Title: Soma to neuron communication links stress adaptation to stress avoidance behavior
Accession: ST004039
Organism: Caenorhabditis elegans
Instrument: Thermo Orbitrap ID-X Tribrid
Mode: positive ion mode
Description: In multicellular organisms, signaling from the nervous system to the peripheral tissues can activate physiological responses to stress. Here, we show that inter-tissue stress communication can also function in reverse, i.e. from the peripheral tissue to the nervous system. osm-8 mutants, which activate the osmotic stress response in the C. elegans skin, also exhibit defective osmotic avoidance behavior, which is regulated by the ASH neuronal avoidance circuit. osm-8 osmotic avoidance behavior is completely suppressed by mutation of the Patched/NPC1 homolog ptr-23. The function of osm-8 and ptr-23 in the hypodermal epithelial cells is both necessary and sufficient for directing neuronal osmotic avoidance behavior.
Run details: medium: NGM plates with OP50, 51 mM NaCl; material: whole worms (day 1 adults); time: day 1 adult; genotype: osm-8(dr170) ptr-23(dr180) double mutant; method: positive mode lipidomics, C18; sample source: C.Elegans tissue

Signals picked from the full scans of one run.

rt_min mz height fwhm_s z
21.62 951.8351 3.9e5 8 1
21.62 385.3465 3.1e5 296 -
21.62 432.3319 1.7e5 214 1
21.64 1030.9731 1.4e6 9 1
21.64 864.8376 1.2e6 6 1
21.64 570.4575 5.8e5 399 -
21.64 998.9107 5.8e5 14 1
21.64 256.2635 4.7e5 289 -
21.64 1036.9258 2.1e5 6 1
21.64 910.8678 1.8e5 17 -
21.64 1056.9886 1.8e5 11 1
21.64 289.2566 1.5e5 269 -
21.64 680.4801 1.5e5 317 -
21.67 930.8842 1.1e6 11 1
21.67 1005.9602 6.8e5 14 1
21.67 464.3734 5.2e5 302 -
21.67 944.8997 4.4e5 8 1
21.67 986.9464 2.5e5 14 -
21.67 644.4944 2.5e5 337 -
21.67 942.8846 2.5e5 11 -
21.67 943.8853 2.4e5 12 -
21.67 1050.9417 1.5e5 12 1
21.67 907.8084 1.4e5 11 -
21.69 1019.9759 4.2e5 11 1
21.69 460.3633 3.9e5 312 -
21.69 1012.9262 2.7e5 15 1
21.69 939.8350 2.3e5 8 1
21.69 663.4533 1.6e5 311 -
21.69 1024.9260 1.4e5 15 1
21.72 974.9462 3.9e5 12 1
21.72 965.8510 2.4e5 11 1
21.72 1027.9445 1.4e5 17 -
21.74 932.8984 1.0e6 8 1
21.74 988.9616 2.6e5 6 1
21.74 284.2948 2.4e5 296 -
21.74 909.8244 1.7e5 6 -
21.77 1000.9267 1.2e6 17 1
21.77 1044.9890 6.3e5 12 1
21.77 834.8275 1.5e5 5 1
21.80 288.2533 7.7e5 301 -
